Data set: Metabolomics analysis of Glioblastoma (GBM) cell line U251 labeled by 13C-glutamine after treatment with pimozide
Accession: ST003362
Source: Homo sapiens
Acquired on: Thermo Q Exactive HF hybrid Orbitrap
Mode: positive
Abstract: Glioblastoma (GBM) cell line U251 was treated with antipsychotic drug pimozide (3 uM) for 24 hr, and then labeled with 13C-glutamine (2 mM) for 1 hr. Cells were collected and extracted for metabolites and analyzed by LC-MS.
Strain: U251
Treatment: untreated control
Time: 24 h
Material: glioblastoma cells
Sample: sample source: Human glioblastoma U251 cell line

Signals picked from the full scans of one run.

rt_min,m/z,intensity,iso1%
10.63,162.030,1.8e5,-
10.64,244.066,1.4e5,-
10.65,203.040,3.6e5,-
10.65,101.008,6.6e5,-
10.66,143.019,8.1e5,13
10.66,126.022,3.5e5,-
10.66,125.024,2.7e5,8
10.66,82.998,1.5e5,-
10.70,451.300,2.1e5,28
10.70,82.537,3.0e5,-
10.71,73.084,1.1e6,-
10.71,423.269,2.5e5,-
10.71,411.269,2.4e5,-
10.71,481.311,1.5e5,18
10.71,405.258,1.5e5,-
10.71,90.104,1.7e5,-
10.72,407.274,2.9e5,-
10.72,469.311,1.9e5,-
10.72,395.274,3.6e5,-
10.72,361.232,1.5e5,-
10.72,349.232,1.6e5,-
10.73,270.154,1.5e5,-
10.73,158.173,2.1e5,-
10.81,146.060,2.6e5,-
10.81,377.227,2.1e5,-
10.81,118.065,1.5e5,-
10.81,136.112,3.3e5,-
10.81,261.144,2.4e5,-
10.82,227.079,1.8e5,-
10.82,189.074,6.8e5,8
10.82,159.091,3.4e5,-
10.87,135.101,2.2e5,-
10.87,277.104,4.0e5,15
10.87,297.201,1.9e5,-
10.88,262.134,1.5e5,-
10.88,270.191,1.5e5,-
10.88,257.178,8.6e5,15
10.95,102.091,7.5e5,6
10.96,275.110,2.2e5,-
10.97,270.154,2.9e5,-
10.97,253.128,1.9e5,-
10.98,148.112,5.2e5,-
11.07,301.104,1.8e5,-
11.08,207.112,7.4e5,-
11.08,287.089,4.8e5,-
11.08,261.144,3.3e5,13
11.18,214.050,2.9e5,-
11.18,250.128,1.5e5,-
11.18,192.069,8.3e5,-
11.18,144.065,3.3e5,-
11.18,233.102,3.1e5,-
11.19,255.084,2.2e5,-
11.19,477.231,1.5e5,-
11.20,357.130,2.1e5,-
11.20,523.998,1.5e5,-
11.20,371.167,1.5e5,-
11.20,419.189,2.0e5,-
11.20,222.112,1.8e5,-
11.20,401.152,1.7e5,-
11.21,60.056,4.9e5,-
11.21,116.098,2.7e5,-
11.21,336.250,1.4e5,-
11.21,115.088,6.8e5,-
11.22,96.081,6.4e5,-
11.22,79.054,2.0e5,-
11.22,172.144,6.3e5,-
11.23,104.070,1.9e5,-
11.23,60.064,4.3e5,-
11.23,401.179,1.5e5,-
11.24,164.091,2.4e5,-
11.25,60.057,1.6e5,-
11.28,182.154,2.2e5,-
11.34,258.662,3.2e5,40
11.35,140.143,1.4e5,-
11.40,223.117,3.9e5,-
11.40,240.144,5.4e5,-
11.40,130.142,3.5e5,-
11.41,142.159,2.6e5,-
11.44,244.154,5.6e5,-
11.44,147.162,5.2e5,-
11.46,213.073,4.0e5,7
11.46,173.080,2.5e5,-
11.49,321.130,2.0e5,-
11.49,305.156,5.7e5,16
11.49,200.089,1.4e5,-
11.50,116.070,5.2e5,-
11.50,209.138,3.3e5,-
11.50,178.107,6.2e5,-
11.51,226.165,1.5e5,-
11.53,279.685,2.0e5,-
11.53,144.081,2.6e5,-
11.60,75.092,7.8e5,-
11.60,314.180,5.9e5,-
11.74,174.112,2.0e5,-
11.74,156.102,1.7e5,-
11.74,196.094,2.7e5,-
11.89,419.189,1.4e5,-
11.95,220.118,1.7e5,-
11.96,125.059,2.2e5,-
11.97,147.581,1.6e5,-
11.98,292.157,8.3e5,16
11.98,146.582,4.5e5,-
11.98,364.701,2.0e5,-
11.99,369.187,1.6e5,-
11.99,419.193,1.6e5,-
12.00,124.076,2.2e5,-
12.00,209.078,4.9e5,-
12.00,187.096,1.6e5,-
12.00,225.052,1.9e5,-
12.01,218.138,2.6e5,-
12.01,120.102,2.5e5,-
12.02,225.073,1.8e5,-
12.04,131.081,1.7e5,-
12.05,327.200,2.6e5,-
12.05,162.600,1.8e5,-
12.05,326.279,2.3e5,-
12.05,247.099,1.7e5,-
12.06,235.117,2.5e5,-
12.06,324.192,2.4e5,-
12.07,238.165,4.0e5,-
12.08,419.190,1.9e5,-
12.08,252.144,8.6e5,-
12.08,197.079,2.0e5,-
12.09,253.104,1.8e5,-
12.09,257.099,2.3e5,-
12.10,144.102,1.8e5,-
12.11,311.146,2.7e5,-
12.12,299.089,3.0e5,-
12.12,220.118,2.7e5,-
12.13,155.154,3.7e5,-
12.15,237.196,3.1e5,31
12.15,473.384,2.7e5,34
12.16,60.064,4.0e5,-
12.17,284.170,1.0e6,14
12.17,267.143,1.5e5,-
12.18,254.159,3.0e5,-
12.18,358.205,1.8e5,-
12.18,237.133,2.3e5,-
12.20,313.162,2.4e5,-
12.20,345.129,3.4e5,-
12.20,205.154,2.4e5,-
12.20,270.191,2.1e5,-
12.22,102.115,1.8e5,-
12.23,828.253,1.1e6,-
12.23,709.931,5.8e5,-
12.23,832.084,2.1e5,-
12.23,832.250,1.5e5,-
12.23,710.074,6.0e5,-
12.23,828.586,5.9e5,-
12.23,710.218,4.6e5,-
12.23,827.753,3.7e5,-
12.23,710.360,3.3e5,-
12.23,831.749,3.3e5,-
12.23,828.920,1.9e5,-
12.24,827.919,8.6e5,105
12.24,709.788,4.6e5,-
12.24,831.917,2.6e5,-
12.24,709.645,1.7e5,48
12.24,710.504,1.5e5,-
12.25,831.584,1.8e5,-
12.25,431.193,1.5e5,-
12.25,228.099,3.2e5,-
12.27,191.127,2.0e5,-
12.31,365.227,2.2e5,-
12.31,265.121,1.6e5,-
12.31,283.094,1.4e5,-
12.42,296.258,3.0e5,-
12.42,190.089,5.4e5,10
12.42,257.099,7.4e5,-
12.43,217.106,2.0e5,-
12.44,280.263,3.5e5,-
12.44,336.250,1.6e5,-
12.47,399.198,1.6e5,-
12.48,397.183,1.6e5,-
12.48,823.926,1.4e5,-
12.48,282.278,8.4e5,21
12.48,279.159,2.2e5,-
12.48,313.143,2.1e5,-
12.48,320.204,2.0e5,-
12.48,421.254,1.8e5,-
12.48,459.222,2.6e5,23
12.48,179.106,1.7e5,-
12.49,385.183,3.6e5,-
12.49,380.227,2.9e5,-
12.49,377.227,2.2e5,-
12.49,362.216,1.5e5,-
12.49,394.244,1.4e5,-
12.49,318.190,3.3e5,-
12.49,334.185,3.0e5,22
12.49,141.091,2.9e5,-
12.49,113.059,2.8e5,-
12.49,410.237,2.6e5,-
12.49,121.101,2.2e5,-
12.49,401.178,2.1e5,-
12.49,439.264,1.6e5,-
12.49,443.224,1.6e5,-
12.49,211.132,1.6e5,-
12.49,454.263,1.6e5,-
12.49,167.106,1.5e5,-
12.49,95.085,3.3e5,-
